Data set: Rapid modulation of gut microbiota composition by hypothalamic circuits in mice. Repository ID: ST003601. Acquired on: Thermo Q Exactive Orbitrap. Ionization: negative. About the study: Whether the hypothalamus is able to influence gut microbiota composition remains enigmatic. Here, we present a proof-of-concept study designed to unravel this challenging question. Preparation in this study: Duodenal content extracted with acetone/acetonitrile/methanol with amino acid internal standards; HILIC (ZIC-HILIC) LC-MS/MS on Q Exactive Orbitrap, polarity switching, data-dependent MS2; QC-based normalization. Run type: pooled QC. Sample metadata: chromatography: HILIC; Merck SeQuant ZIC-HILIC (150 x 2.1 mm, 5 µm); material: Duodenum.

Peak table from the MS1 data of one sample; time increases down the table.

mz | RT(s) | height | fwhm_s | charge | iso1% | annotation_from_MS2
203.068 | 370 | 3.1e6 | 13 | 1 | 8 |
61.988 | 370 | 2.6e6 | 19 | - | - |
128.037 | 370 | 1.6e6 | 13 | - | - |
266.063 | 370 | 8.6e5 | 13 | - | - |
247.094 | 373 | 8.2e5 | 13 | 1 | 8 |
89.025 | 377 | 4.6e6 | 49 | - | - |
209.067 | 377 | 3.2e6 | 13 | 1 | 7 |
514.285 | 386 | 1.2e8 | 23 | 1 | 30 |
517.284 | 386 | 1.0e6 | 23 | 1 | 23 |
704.298 | 390 | 1.0e6 | 13 | - | - |
189.005 | 393 | 9.4e5 | 13 | - | - |
766.542 | 396 | 1.5e6 | 13 | 1 | 45 |
91.004 | 400 | 1.1e8 | 46 | - | - |
128.037 | 406 | 1.4e6 | 16 | - | - |
742.540 | 406 | 1.0e6 | 13 | 1 | 40 |
514.317 | 413 | 1.1e6 | 16 | - | - |
514.285 | 416 | 3.2e8 | 16 | 1 | 30 |
128.574 | 416 | 1.3e6 | 16 | - | - |
512.268 | 419 | 3.2e6 | 13 | 1 | 29 | C26H42NO7S-
61.988 | 419 | 1.3e6 | 30 | - | - |
89.025 | 423 | 5.6e6 | 19 | - | - |
180.982 | 423 | 1.3e6 | 13 | - | - |
228.010 | 423 | 1.2e6 | 10 | 2 | 20 |
132.869 | 426 | 1.1e6 | 16 | - | - |
226.997 | 429 | 3.0e7 | 16 | 1 | 6 |
254.016 | 429 | 2.8e7 | 16 | 1 | 7 |
173.010 | 429 | 7.2e6 | 16 | 1 | 6 |
237.026 | 429 | 7.1e6 | 16 | 1 | 7 |
99.010 | 429 | 4.4e6 | 16 | 1 | 4 |
129.021 | 429 | 3.7e6 | 16 | 1 | 5 |
149.996 | 429 | 3.4e6 | 78 | - | - |
219.015 | 429 | 2.6e6 | 16 | 1 | 6 |
143.000 | 429 | 2.3e6 | 16 | 1 | 6 |
111.010 | 429 | 2.2e6 | 16 | 1 | 6 |
128.037 | 429 | 2.1e6 | 16 | - | - |
530.279 | 429 | 1.9e6 | 16 | 1 | 26 |
191.021 | 429 | 1.9e6 | 16 | 1 | 6 |
325.041 | 429 | 1.9e6 | 13 | 1 | 11 |
236.005 | 429 | 1.6e6 | 16 | 1 | 7 |
229.998 | 429 | 1.5e6 | 65 | - | - |
281.051 | 429 | 1.5e6 | 13 | - | - |
112.989 | 429 | 1.4e6 | 16 | - | - |
145.015 | 429 | 1.1e6 | 42 | 1 | 6 |
318.963 | 429 | 1.0e6 | 13 | - | - |
305.013 | 429 | 9.9e5 | 13 | 1 | 8 |
243.171 | 429 | 9.4e5 | 13 | - | - |
85.030 | 429 | 9.1e5 | 16 | - | - |
133.016 | 432 | 2.0e7 | 19 | - | - |
166.019 | 432 | 5.9e6 | 13 | 1 | 4 |
358.045 | 432 | 1.2e6 | 13 | - | - |
270.946 | 436 | 1.7e7 | 13 | 1 | 6 |
89.025 | 436 | 6.5e6 | 19 | - | - |
80.917 | 439 | 4.0e6 | 13 | - | - |
78.919 | 439 | 3.9e6 | 13 | - | - |
348.087 | 439 | 3.3e6 | 13 | 1 | 11 |
495.119 | 439 | 1.6e6 | 13 | 1 | 23 |
288.619 | 439 | 1.3e6 | 13 | 2 | 27 |
197.067 | 439 | 1.3e6 | 13 | - | - |
151.062 | 439 | 1.2e6 | 13 | 1 | 4 |
267.073 | 442 | 6.9e7 | 10 | 1 | 11 |
313.079 | 442 | 2.1e6 | 10 | - | - | C11H13N4O7-
135.033 | 442 | 9.3e5 | 42 | 1 | 7 |
133.016 | 445 | 2.3e7 | 29 | 1 | 4 |
786.532 | 445 | 1.2e6 | 16 | 1 | 46 |
553.101 | 449 | 6.5e6 | 13 | 1 | 25 |
117.021 | 449 | 5.6e6 | 23 | 1 | 5 |
183.034 | 449 | 1.8e6 | 10 | - | - |
105.020 | 449 | 9.7e5 | 68 | 1 | 4 |
283.078 | 449 | 8.5e5 | 13 | - | - |
128.934 | 449 | 8.3e5 | 49 | - | - |
175.026 | 452 | 8.9e6 | 16 | - | - | C6H7O6-
89.025 | 452 | 6.9e6 | 26 | - | - |
61.988 | 452 | 5.4e6 | 45 | - | - |
128.037 | 452 | 2.8e6 | 32 | - | - |
126.937 | 452 | 1.2e6 | 65 | - | - |
530.279 | 455 | 4.4e6 | 13 | 1 | 27 |
92.008 | 455 | 2.8e6 | 13 | - | - |
152.003 | 455 | 8.3e5 | 13 | - | - |
124.993 | 458 | 2.0e7 | 10 | - | - |
301.024 | 458 | 1.6e6 | 13 | - | - |
476.278 | 462 | 3.0e6 | 13 | - | - | LPE 18:2, C23H44NO7P [M-H]-
132.869 | 462 | 1.8e6 | 29 | - | - |
229.156 | 462 | 1.1e6 | 19 | - | - |
134.866 | 462 | 9.9e5 | 39 | - | - |
175.026 | 468 | 3.7e8 | 16 | 1 | 7 | C6H7O6-
351.057 | 468 | 3.9e7 | 10 | 1 | 13 | C12H15O12-
480.309 | 468 | 1.6e7 | 13 | 1 | 26 |
238.021 | 468 | 1.3e7 | 16 | 1 | 6 |
309.046 | 468 | 4.2e6 | 16 | 1 | 11 |
478.294 | 468 | 3.6e6 | 13 | 1 | 28 |
115.005 | 468 | 3.2e6 | 16 | 1 | 5 |
289.018 | 468 | 1.2e6 | 16 | - | - |
452.278 | 471 | 1.0e7 | 13 | 1 | 20 |
211.002 | 471 | 3.5e6 | 19 | 1 | 7 |
128.037 | 471 | 3.2e6 | 23 | - | - |
175.018 | 471 | 2.0e6 | 13 | - | - |
266.088 | 471 | 1.1e6 | 13 | - | - |
243.062 | 471 | 9.1e5 | 13 | - | - |
91.004 | 474 | 1.5e8 | 19 | - | - |
61.988 | 478 | 4.8e6 | 13 | - | - |
215.033 | 478 | 1.2e6 | 10 | - | - |
231.932 | 478 | 1.1e6 | 13 | - | - |
242.052 | 478 | 9.5e5 | 10 | - | - |
195.052 | 478 | 8.9e5 | 52 | - | - |
301.024 | 481 | 6.1e6 | 13 | - | - |
89.025 | 481 | 5.9e6 | 55 | - | - |
288.619 | 481 | 2.8e6 | 13 | 2 | 33 |
305.055 | 481 | 1.4e6 | 10 | - | - |
578.247 | 481 | 8.3e5 | 10 | - | - |
124.993 | 484 | 1.9e7 | 13 | 1 | 2 |
93.009 | 484 | 1.3e6 | 17 | - | - |
382.101 | 488 | 1.9e6 | 13 | - | - | C14H16N5O8-
854.595 | 488 | 8.7e5 | 13 | - | - |
826.562 | 491 | 2.8e6 | 13 | 1 | 48 |
300.193 | 494 | 2.1e6 | 10 | 1 | 14 |
215.141 | 494 | 9.9e5 | 10 | - | - |
802.563 | 498 | 3.7e6 | 16 | 1 | 46 |
179.057 | 498 | 1.4e6 | 17 | - | - |
225.062 | 498 | 1.3e6 | 20 | 1 | 7 |
830.593 | 498 | 1.3e6 | 19 | 1 | 48 | PC 36:2, C44H84NO8P [M+HCOO]-
164.073 | 501 | 7.7e6 | 13 | - | - |
91.001 | 501 | 8.8e5 | 16 | - | - |
194.104 | 507 | 4.1e7 | 16 | 1 | 7 |
295.609 | 507 | 1.2e6 | 13 | 2 | 31 |
130.089 | 514 | 7.0e6 | 13 | 1 | 6 |
89.025 | 514 | 5.9e6 | 16 | - | - |
286.177 | 514 | 2.6e6 | 13 | 1 | 15 |
371.230 | 514 | 2.1e6 | 13 | 1 | 17 |
266.088 | 514 | 2.0e6 | 13 | - | - |
330.204 | 514 | 1.2e6 | 29 | 1 | 15 |
209.067 | 514 | 9.5e5 | 13 | - | - |
119.036 | 514 | 9.0e5 | 13 | - | - |
140.987 | 514 | 8.7e5 | 19 | - | - |
318.149 | 514 | 8.3e5 | 13 | 1 | 11 |
364.188 | 517 | 1.8e6 | 10 | - | - |
231.932 | 517 | 1.8e6 | 26 | - | - |
126.937 | 517 | 1.0e6 | 29 | - | - |
91.005 | 520 | 1.3e8 | 16 | - | - |
61.988 | 520 | 5.0e6 | 19 | - | - |
283.078 | 520 | 1.5e6 | 13 | - | - |
254.015 | 520 | 9.3e5 | 13 | - | - |
201.125 | 523 | 4.3e6 | 13 | 1 | 9 |
235.073 | 523 | 9.7e5 | 10 | - | - |
167.022 | 527 | 4.5e7 | 13 | 1 | 5 |
747.567 | 527 | 5.0e6 | 13 | 1 | 43 |
80.975 | 527 | 2.8e6 | 10 | - | - |
230.017 | 527 | 1.4e6 | 13 | - | - |
437.217 | 527 | 8.7e5 | 16 | 1 | 19 |
401.241 | 527 | 8.2e5 | 20 | 1 | 19 |
91.004 | 530 | 1.5e8 | 52 | 1 | 0 |
202.999 | 530 | 1.8e6 | 10 | - | - |
737.539 | 530 | 1.6e6 | 13 | 1 | 39 |
217.049 | 533 | 2.2e7 | 10 | 1 | 6 |
82.972 | 533 | 7.3e6 | 13 | - | - |
175.026 | 533 | 4.4e6 | 33 | 1 | 7 | C6H7O6-
226.997 | 533 | 4.0e6 | 33 | - | - |
357.089 | 533 | 2.0e6 | 23 | 1 | 15 |
117.021 | 533 | 1.8e6 | 23 | - | - |
235.109 | 533 | 1.4e6 | 10 | - | - |
181.073 | 533 | 1.2e6 | 10 | - | - |
256.060 | 536 | 2.2e7 | 13 | 1 | 9 |
80.975 | 536 | 1.9e7 | 13 | - | - |
554.303 | 536 | 3.2e6 | 13 | 1 | 30 |
564.331 | 536 | 1.9e6 | 10 | 1 | 34 | LPC 18:2, C26H50NO7P [M+HCOO]-
344.183 | 536 | 9.5e5 | 13 | - | - |
415.220 | 536 | 8.8e5 | 13 | - | - |
72.943 | 536 | 8.3e5 | 10 | - | - |
231.135 | 540 | 2.2e6 | 13 | - | - |
70.946 | 540 | 1.8e6 | 17 | - | - |
267.111 | 540 | 9.3e5 | 13 | - | - |
296.617 | 543 | 3.5e7 | 13 | 2 | 28 |
594.241 | 543 | 7.2e6 | 13 | 1 | 29 |
558.334 | 543 | 6.0e6 | 10 | 1 | 25 |
568.363 | 543 | 2.7e6 | 10 | - | - | LPC 18:0, C26H54NO7P [M+HCOO]-
297.615 | 543 | 1.8e6 | 10 | 2 | 38 |
556.318 | 543 | 1.3e6 | 13 | 1 | 29 |
530.301 | 546 | 2.1e7 | 13 | 1 | 25 |
540.330 | 546 | 8.7e6 | 13 | 1 | 25 | LPC 16:0, C24H50NO7P [M+HCOO]-
265.119 | 546 | 1.1e6 | 16 | - | - | C13H18N2O4 [M-H]-
217.049 | 550 | 2.0e7 | 10 | 1 | 7 |
164.837 | 550 | 7.2e6 | 33 | - | - |
245.043 | 550 | 6.0e6 | 13 | - | - |
128.037 | 550 | 2.6e6 | 46 | - | - |
184.021 | 550 | 2.4e6 | 13 | 1 | 9 |
148.045 | 550 | 2.1e6 | 13 | - | - |
247.040 | 550 | 1.8e6 | 13 | - | - |
173.010 | 550 | 1.1e6 | 33 | - | - |
80.975 | 553 | 6.2e7 | 20 | 1 | 2 |
140.977 | 553 | 3.7e6 | 10 | - | - |
208.935 | 553 | 3.0e6 | 10 | - | - |
210.932 | 553 | 1.2e6 | 10 | - | - |
70.946 | 556 | 4.9e6 | 13 | - | - |
142.974 | 556 | 3.8e6 | 16 | - | - |
195.977 | 556 | 3.7e6 | 16 | - | - |
72.943 | 556 | 3.5e6 | 16 | - | - |
193.980 | 556 | 2.9e6 | 16 | - | - |
87.973 | 556 | 2.9e6 | 16 | - | - |
89.970 | 556 | 2.1e6 | 16 | - | - |
197.974 | 556 | 1.8e6 | 16 | - | - |
144.971 | 556 | 1.3e6 | 16 | - | - |
248.979 | 556 | 8.8e5 | 13 | - | - |
125.948 | 556 | 8.4e5 | 16 | - | - |
215.034 | 559 | 9.4e7 | 16 | 1 | 7 |
218.966 | 563 | 2.7e6 | 42 | 1 | 4 |
199.038 | 563 | 1.2e6 | 13 | - | - |
316.188 | 563 | 1.1e6 | 10 | - | - |
352.165 | 563 | 8.9e5 | 10 | - | - |
160.843 | 566 | 4.5e7 | 16 | - | - |
162.840 | 566 | 4.3e7 | 16 | 1 | 2 |
245.043 | 566 | 6.5e6 | 13 | 1 | 7 |
61.988 | 566 | 3.7e6 | 16 | - | - |
128.037 | 566 | 3.3e6 | 19 | - | - |
158.848 | 566 | 2.9e6 | 16 | - | - |
117.021 | 566 | 2.4e6 | 58 | - | - |
259.130 | 566 | 1.5e6 | 16 | 1 | 13 |
166.834 | 566 | 1.5e6 | 16 | - | - |
165.035 | 566 | 9.9e5 | 10 | - | - |
161.844 | 566 | 9.5e5 | 19 | - | - |
221.903 | 566 | 8.4e5 | 29 | - | - |
89.025 | 569 | 4.7e6 | 59 | - | - |
187.110 | 569 | 2.8e6 | 13 | 1 | 9 |
373.209 | 569 | 1.2e6 | 13 | 1 | 23 |
132.869 | 569 | 1.0e6 | 122 | - | - |
197.809 | 572 | 1.6e7 | 19 | 1 | 2 |
195.812 | 572 | 1.2e7 | 16 | - | - |
255.822 | 572 | 7.6e6 | 16 | - | - |
257.819 | 572 | 7.3e6 | 16 | - | - |
259.816 | 572 | 2.2e6 | 16 | - | - |
221.094 | 572 | 1.7e6 | 13 | - | - |
201.803 | 572 | 1.5e6 | 16 | - | - |
289.069 | 572 | 1.2e6 | 19 | 1 | 8 |
115.005 | 576 | 1.2e6 | 42 | - | - |
91.002 | 576 | 1.1e6 | 88 | - | - |
133.016 | 579 | 4.2e7 | 77 | - | - |
61.988 | 579 | 6.6e6 | 45 | - | - |
92.008 | 579 | 3.4e6 | 16 | - | - |
208.935 | 579 | 9.6e5 | 16 | - | - |
82.955 | 579 | 9.4e5 | 19 | - | - |
128.037 | 582 | 2.9e6 | 19 | - | - |
305.018 | 582 | 2.0e6 | 13 | - | - |
343.199 | 582 | 1.9e6 | 13 | - | - |
379.176 | 582 | 1.7e6 | 13 | 1 | 17 |
231.135 | 582 | 9.5e5 | 23 | - | - |
160.843 | 585 | 2.6e7 | 16 | - | - |
162.840 | 585 | 2.5e7 | 16 | - | - |
164.837 | 585 | 7.6e6 | 16 | - | - |
217.120 | 585 | 3.4e6 | 16 | 1 | 9 |
187.862 | 585 | 2.7e6 | 13 | - | - |
251.104 | 585 | 1.8e6 | 10 | - | - |
189.859 | 585 | 1.7e6 | 13 | - | - |
244.130 | 585 | 1.4e6 | 13 | - | - |
258.146 | 585 | 1.2e6 | 13 | 1 | 13 |
91.004 | 588 | 1.7e8 | 13 | - | - |
215.034 | 592 | 4.4e7 | 13 | 1 | 7 |
225.062 | 592 | 3.7e7 | 10 | 1 | 8 |
179.057 | 592 | 2.4e7 | 10 | 1 | 6 |
124.009 | 592 | 3.7e6 | 13 | - | - |
161.047 | 592 | 2.5e6 | 16 | 1 | 7 |
119.036 | 592 | 2.0e6 | 10 | - | - |
134.019 | 592 | 1.9e6 | 39 | - | - |
113.026 | 592 | 1.7e6 | 13 | - | - |
143.036 | 592 | 1.4e6 | 16 | - | - |
101.025 | 592 | 1.3e6 | 16 | - | - |
71.014 | 592 | 1.2e6 | 13 | - | - |
259.130 | 592 | 9.2e5 | 13 | 1 | 12 |
180.068 | 595 | 1.3e7 | 9 | - | - |
89.025 | 595 | 7.9e6 | 38 | 1 | 3 |
242.052 | 595 | 6.4e6 | 16 | 1 | 8 |
82.972 | 595 | 4.0e6 | 19 | - | - |
322.141 | 595 | 1.1e6 | 13 | - | - |
288.156 | 595 | 1.0e6 | 16 | 1 | 12 |
190.095 | 595 | 9.0e5 | 9 | - | - |
162.078 | 604 | 1.2e7 | 13 | 1 | 6 |
152.050 | 604 | 1.6e6 | 13 | - | - |
245.984 | 604 | 1.6e6 | 28 | 1 | 5 |
251.104 | 604 | 1.0e6 | 9 | - | - |
91.004 | 607 | 1.6e8 | 13 | - | - |
174.042 | 607 | 1.4e6 | 16 | 1 | 6 |
117.021 | 611 | 2.8e6 | 16 | 1 | 6 |
134.019 | 611 | 1.7e6 | 38 | - | - |
315.167 | 611 | 8.3e5 | 13 | - | - |
160.843 | 614 | 7.5e6 | 22 | - | - |
162.840 | 614 | 7.3e6 | 22 | - | - |
82.972 | 614 | 6.4e6 | 10 | - | - |
182.998 | 614 | 3.7e6 | 13 | - | - |
101.025 | 614 | 3.2e6 | 13 | - | - |
164.837 | 614 | 2.3e6 | 13 | - | - |
197.809 | 614 | 1.6e6 | 22 | - | - |
115.005 | 614 | 1.5e6 | 38 | - | - |
187.943 | 614 | 1.4e6 | 60 | - | - |
195.812 | 614 | 1.2e6 | 22 | - | - |
128.037 | 617 | 4.0e6 | 28 | - | - |
152.997 | 617 | 2.0e6 | 13 | - | - |
187.862 | 617 | 1.4e6 | 19 | - | - |
337.044 | 617 | 1.2e6 | 13 | - | - | C10H14N2O9P-
257.819 | 617 | 1.1e6 | 16 | - | - |
255.822 | 617 | 1.1e6 | 19 | - | - |
189.859 | 617 | 9.5e5 | 19 | - | - |
231.932 | 620 | 1.3e7 | 60 | - | - |
117.021 | 620 | 2.1e6 | 19 | 1 | 8 |
91.001 | 620 | 1.6e6 | 48 | - | - |
130.089 | 620 | 1.5e6 | 29 | 1 | 6 |
111.021 | 620 | 1.2e6 | 41 | - | - |
98.950 | 620 | 9.6e5 | 25 | - | - |
254.982 | 623 | 6.0e6 | 16 | 1 | 6 |
185.023 | 623 | 2.8e6 | 13 | - | - |
232.931 | 623 | 1.2e6 | 60 | 1 | 25 |
190.019 | 623 | 9.8e5 | 22 | - | - |
92.008 | 626 | 4.2e6 | 19 | - | - |
117.021 | 626 | 1.8e6 | 22 | - | - |
366.080 | 630 | 4.3e6 | 13 | - | - |
82.972 | 630 | 1.6e6 | 19 | - | - |
309.059 | 630 | 1.1e6 | 13 | - | - |
91.004 | 633 | 2.0e8 | 35 | 1 | 0 |
92.008 | 633 | 4.6e6 | 25 | - | - |
206.104 | 633 | 1.9e6 | 16 | 1 | 6 |
217.120 | 636 | 1.3e6 | 13 | - | - |
128.961 | 649 | 1.3e8 | 19 | 1 | 2 |
296.882 | 649 | 9.1e6 | 16 | 1 | 4 |
212.922 | 649 | 7.9e6 | 16 | 1 | 3 |
380.844 | 649 | 4.0e6 | 16 | 1 | 6 |
464.805 | 649 | 1.4e6 | 16 | - | - |
548.765 | 649 | 8.9e5 | 16 | - | - |
128.956 | 652 | 8.3e5 | 16 | - | - |
291.930 | 655 | 1.5e6 | 10 | - | - |
124.009 | 658 | 2.2e8 | 13 | 1 | 2 |
91.004 | 658 | 2.1e8 | 19 | 1 | 0 |
207.969 | 658 | 1.1e7 | 10 | - | - |
125.008 | 658 | 1.5e6 | 10 | - | - |
125.006 | 658 | 8.2e5 | 13 | - | - |
387.115 | 665 | 5.2e6 | 13 | 1 | 12 | C13H23O13-
92.008 | 665 | 5.2e6 | 64 | - | - |
404.105 | 665 | 1.7e6 | 10 | - | - |
89.025 | 668 | 4.8e6 | 45 | - | - |
135.031 | 668 | 2.0e6 | 16 | 1 | 4 |
331.162 | 668 | 1.1e6 | 13 | - | - |
215.104 | 668 | 1.0e6 | 10 | - | - |
304.151 | 668 | 9.2e5 | 10 | - | - |
126.937 | 668 | 8.2e5 | 16 | - | - |
118.052 | 671 | 7.0e7 | 10 | 1 | 5 |
123.063 | 671 | 8.9e6 | 10 | - | - |
61.988 | 671 | 4.7e6 | 13 | - | - |
231.932 | 671 | 3.4e6 | 13 | - | - |
88.041 | 674 | 9.4e6 | 10 | 1 | 7 |
130.063 | 678 | 8.4e7 | 13 | 1 | 4 |
261.131 | 678 | 6.6e6 | 13 | - | - |
176.069 | 678 | 2.1e6 | 13 | - | - |
198.050 | 678 | 1.0e6 | 16 | - | - |
245.043 | 681 | 9.1e6 | 9 | 1 | 6 | C6H14O8P-
91.004 | 684 | 2.3e8 | 35 | - | - |
159.079 | 687 | 2.6e6 | 13 | - | - |
133.016 | 690 | 2.4e7 | 32 | - | - |
128.037 | 690 | 8.8e6 | 16 | 1 | 4 |
61.988 | 690 | 2.6e6 | 13 | - | - |
245.984 | 690 | 9.0e5 | 16 | - | - |
146.047 | 693 | 7.3e7 | 10 | 1 | 6 |
306.077 | 693 | 1.3e7 | 10 | 1 | 10 |
214.034 | 693 | 2.0e6 | 13 | 1 | 9 |
328.059 | 697 | 5.6e6 | 10 | - | - |
396.046 | 697 | 2.8e6 | 10 | - | - |
236.016 | 697 | 1.5e6 | 13 | - | - |
112.987 | 700 | 2.0e8 | 19 | 1 | 2 |
180.974 | 700 | 4.1e7 | 19 | 1 | 3 |
248.961 | 700 | 3.9e7 | 19 | 1 | 4 |
316.948 | 700 | 2.3e7 | 13 | 1 | 5 |
384.935 | 700 | 1.2e7 | 13 | 1 | 6 |
452.923 | 700 | 6.8e6 | 13 | 1 | 7 |
520.909 | 700 | 3.9e6 | 13 | 1 | 8 |
588.898 | 703 | 2.5e6 | 13 | 1 | 12 |
656.886 | 703 | 1.6e6 | 13 | 1 | 10 |
225.062 | 703 | 1.5e6 | 16 | 1 | 7 |
724.874 | 703 | 9.1e5 | 13 | 1 | 13 |
213.050 | 710 | 3.5e6 | 13 | - | - |
281.037 | 710 | 1.5e6 | 10 | - | - |
349.024 | 710 | 8.3e5 | 10 | - | - |
145.063 | 713 | 8.0e6 | 13 | 1 | 5 |
112.053 | 713 | 1.9e6 | 38 | - | - |
91.004 | 719 | 2.0e8 | 32 | - | - |
199.034 | 719 | 1.1e6 | 10 | - | - |
129.977 | 719 | 1.0e6 | 16 | - | - |
131.047 | 722 | 1.3e7 | 13 | 1 | 4 |
172.024 | 722 | 1.7e6 | 13 | - | - |
91.004 | 726 | 1.8e8 | 13 | - | - |
132.032 | 726 | 1.2e7 | 13 | 1 | 4 |
104.036 | 726 | 7.1e6 | 16 | 1 | 3 |
171.007 | 726 | 2.4e6 | 16 | 1 | 3 |
137.042 | 726 | 8.6e5 | 13 | - | - |
112.053 | 729 | 2.9e6 | 36 | - | - |
89.025 | 735 | 4.5e6 | 42 | - | - |
359.169 | 739 | 8.7e5 | 13 | - | - |
61.988 | 742 | 3.9e6 | 29 | - | - |
146.967 | 742 | 3.0e6 | 36 | - | - |
128.037 | 745 | 5.8e6 | 55 | - | - |
61.988 | 752 | 4.6e6 | 23 | - | - |
175.073 | 752 | 1.2e6 | 19 | 1 | 6 |
131.084 | 755 | 1.6e6 | 13 | - | - |
237.084 | 755 | 1.2e6 | 10 | - | - |
91.004 | 758 | 2.0e8 | 32 | - | - |
89.025 | 758 | 4.4e6 | 71 | - | - |
112.053 | 758 | 3.3e6 | 42 | 1 | 5 |
